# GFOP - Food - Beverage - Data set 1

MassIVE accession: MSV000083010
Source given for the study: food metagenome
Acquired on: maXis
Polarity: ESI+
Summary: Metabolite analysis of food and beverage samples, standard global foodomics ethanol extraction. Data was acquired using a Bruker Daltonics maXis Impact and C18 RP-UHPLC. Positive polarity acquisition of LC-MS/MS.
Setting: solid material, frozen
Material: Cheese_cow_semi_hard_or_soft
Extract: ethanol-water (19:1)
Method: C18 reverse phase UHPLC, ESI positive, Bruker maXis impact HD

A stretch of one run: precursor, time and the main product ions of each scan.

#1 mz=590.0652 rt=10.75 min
{"mz": [590.066, 587.545, 310.313],
 "y": [100, 18, 11]}

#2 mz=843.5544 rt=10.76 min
{"mz": [843.555, 841.578, 841.078, 820.533, 765.492, 707.454, 701.643, 649.410, 592.375, 591.370, 534.342, 533.330, 475.286, 417.246, 184.075, 87.044],
 "y": [100, 2, 3, 3, 4, 3, 7, 3, 3, 5, 2, 5, 6, 3, 4, 4]}

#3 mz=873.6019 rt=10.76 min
{"mz": [873.601, 871.732, 870.729, 869.730, 853.594, 737.496, 679.424, 622.419, 621.423, 603.532, 592.509, 591.498, 576.508, 575.506, 563.383, 561.367, 505.332, 447.290, 206.142, 186.123, 175.136, 157.125, 157.103, 117.091],
 "y": [100, 3, 2, 2, 2, 4, 3, 2, 4, 4, 2, 2, 4, 6, 4, 2, 4, 5, 2, 3, 4, 3, 3, 3]}

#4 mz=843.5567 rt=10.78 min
{"mz": [843.555, 823.549, 821.058, 820.531, 766.502, 765.488, 707.464, 701.635, 649.421, 591.369, 534.330, 533.329, 475.291, 417.244, 359.202, 341.191, 258.164, 229.142, 184.074, 87.044],
 "y": [100, 3, 3, 2, 2, 4, 3, 4, 4, 3, 2, 5, 4, 3, 3, 2, 2, 2, 4, 3]}

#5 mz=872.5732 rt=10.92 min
{"mz": [872.574, 870.724, 870.604, 870.091, 869.716, 824.543, 766.500, 765.490, 708.466, 707.459, 649.415, 604.540, 603.547, 591.376, 575.490, 534.326, 533.328, 475.282, 417.252, 200.122, 184.072, 157.124, 87.044],
 "y": [100, 3, 2, 2, 3, 2, 2, 3, 3, 4, 7, 3, 3, 8, 2, 3, 4, 4, 4, 3, 3, 4, 4]}

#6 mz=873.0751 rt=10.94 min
{"mz": [873.077, 871.123, 870.732, 870.590, 870.096, 869.735, 849.559, 823.526, 765.498, 707.457, 650.415, 649.411, 603.527, 592.376, 591.497, 591.372, 575.508, 534.329, 533.329, 476.284, 475.283, 418.262, 417.246, 359.201, 200.121, 145.088, 99.080, 87.043],
 "y": [100, 2, 2, 3, 2, 2, 2, 2, 2, 2, 2, 4, 3, 2, 2, 5, 4, 2, 5, 3, 4, 2, 3, 2, 4, 2, 2, 3]}

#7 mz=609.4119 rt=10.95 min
{"mz": [609.413, 282.285, 280.266],
 "y": [100, 7, 6]}

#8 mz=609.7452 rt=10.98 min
{"mz": [609.747, 607.530],
 "y": [100, 6]}

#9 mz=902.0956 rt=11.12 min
{"mz": [902.098, 899.755, 899.622, 898.745, 882.584, 881.580, 878.595, 823.550, 765.506, 708.470, 707.461, 650.413, 649.417, 592.382, 591.372, 533.326, 475.291, 417.246, 359.206, 229.144, 200.123, 157.120, 117.090, 99.079, 87.043],
 "y": [100, 2, 3, 3, 1, 2, 2, 2, 3, 2, 2, 1, 3, 2, 4, 4, 4, 4, 2, 1, 3, 2, 2, 2, 2]}

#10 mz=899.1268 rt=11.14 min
{"mz": [899.121, 896.742, 895.736, 765.494, 707.451, 649.415, 613.476, 603.541, 591.378, 533.331, 475.289, 417.240, 287.188, 203.134, 200.120, 99.082, 87.044],
 "y": [35, 70, 100, 36, 50, 40, 24, 25, 47, 46, 44, 56, 25, 24, 29, 40, 44]}

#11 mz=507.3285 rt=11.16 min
{"mz": [507.330, 505.346, 504.299, 381.192, 299.307, 283.286, 282.279, 281.298, 271.273, 255.249, 254.247, 253.264, 226.222],
 "y": [100, 2, 2, 3, 6, 8, 37, 3, 6, 7, 35, 7, 3]}

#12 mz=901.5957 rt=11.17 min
{"mz": [901.595, 898.756, 897.753, 707.446, 649.416, 591.362, 417.245, 157.122],
 "y": [100, 8, 10, 5, 6, 7, 6, 5]}

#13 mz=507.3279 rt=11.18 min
{"mz": [507.331, 311.316, 310.308, 299.305, 283.276, 282.279, 281.297, 271.273, 255.253, 254.248, 115.963],
 "y": [100, 2, 2, 3, 4, 27, 4, 4, 5, 27, 2]}

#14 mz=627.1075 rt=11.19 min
{"mz": [625.323, 625.037, 624.382, 624.034, 623.370, 621.417, 563.375, 560.026, 542.015, 447.289, 380.247, 215.146],
 "y": [9, 13, 14, 100, 9, 7, 9, 6, 9, 7, 6, 6]}

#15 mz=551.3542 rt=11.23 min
{"mz": [551.356, 549.414, 548.616, 411.345, 355.283, 327.250, 299.226, 155.146, 83.087],
 "y": [100, 37, 3, 6, 4, 6, 4, 3, 4]}

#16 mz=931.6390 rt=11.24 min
{"mz": [931.635, 929.124, 928.646, 823.542, 707.454, 649.409, 603.543, 591.372, 533.325, 475.286, 447.293, 389.269, 337.171, 335.154, 233.177, 186.124, 99.082, 87.045],
 "y": [100, 2, 4, 2, 3, 3, 2, 2, 3, 3, 2, 2, 2, 2, 3, 2, 3, 2]}

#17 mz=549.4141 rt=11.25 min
{"mz": [549.408, 494.002, 411.347, 299.222],
 "y": [100, 10, 15, 17]}

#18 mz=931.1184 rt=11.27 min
{"mz": [931.120, 929.150, 929.091, 928.638, 928.177, 881.577, 824.531, 765.483, 708.459, 707.460, 649.410, 603.537, 601.515, 592.383, 591.370, 534.339, 505.341, 475.289, 417.252, 335.151, 157.123, 117.091, 87.044],
 "y": [100, 2, 2, 3, 2, 3, 2, 2, 2, 4, 4, 2, 2, 3, 5, 2, 2, 2, 2, 2, 4, 3, 5]}

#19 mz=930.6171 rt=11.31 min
{"mz": [930.617, 928.647, 928.139, 881.578, 765.496, 708.451, 707.456, 649.416, 591.371, 533.330, 475.290, 417.247, 341.199, 229.141, 203.129, 200.120, 175.135, 157.124, 115.072, 87.044],
 "y": [100, 3, 5, 2, 6, 3, 3, 4, 5, 3, 3, 4, 2, 2, 2, 3, 2, 2, 2, 2]}

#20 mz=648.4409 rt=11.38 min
{"mz": [648.440, 467.307, 117.091],
 "y": [100, 5, 6]}

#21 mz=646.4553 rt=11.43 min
{"mz": [643.485, 632.086, 621.421, 564.397, 563.382, 505.338, 496.328, 447.296, 438.291, 409.264, 389.254, 380.242, 322.205, 186.125, 117.090],
 "y": [60, 92, 75, 68, 66, 52, 60, 59, 48, 96, 59, 62, 51, 66, 100]}

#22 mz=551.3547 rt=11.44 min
{"mz": [551.354, 549.413],
 "y": [100, 5]}

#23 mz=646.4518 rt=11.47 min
{"mz": [643.494, 632.087, 621.411, 591.364, 575.422, 539.349, 505.325, 467.314, 447.290, 409.268, 351.225],
 "y": [100, 59, 47, 40, 41, 45, 42, 73, 75, 94, 53]}

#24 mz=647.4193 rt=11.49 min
{"mz": [647.419, 633.094, 632.752, 632.419, 632.090, 621.427, 505.331, 496.333, 447.295, 438.774, 409.272, 389.247, 380.251, 233.171, 174.071],
 "y": [100, 6, 7, 11, 7, 8, 10, 7, 14, 8, 7, 9, 7, 7, 6]}

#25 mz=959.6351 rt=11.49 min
{"mz": [959.639, 957.658, 957.161, 956.679, 955.685, 881.584, 795.554, 765.499, 737.497, 707.456, 650.422, 649.412, 591.371, 533.335, 475.282, 287.185, 117.092, 99.081],
 "y": [100, 5, 2, 4, 2, 2, 2, 5, 2, 8, 2, 4, 4, 3, 2, 3, 3, 3]}

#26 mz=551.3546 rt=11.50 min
{"mz": [551.633, 551.355, 550.633],
 "y": [7, 100, 24]}

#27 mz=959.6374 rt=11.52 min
{"mz": [959.638, 957.670, 957.164, 956.688, 765.498, 649.409, 591.376, 533.334, 359.209, 157.124, 99.082],
 "y": [100, 5, 6, 3, 4, 4, 4, 5, 4, 4, 5]}

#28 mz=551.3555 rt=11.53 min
{"mz": [551.627, 551.354, 551.269, 550.639],
 "y": [8, 100, 3, 17]}

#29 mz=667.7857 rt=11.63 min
{"mz": [667.786, 651.771, 621.427, 452.284],
 "y": [100, 4, 3, 5]}

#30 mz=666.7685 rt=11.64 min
{"mz": [666.770, 664.426, 651.438, 621.425, 505.326, 438.296, 400.268],
 "y": [100, 6, 7, 6, 8, 8, 8]}
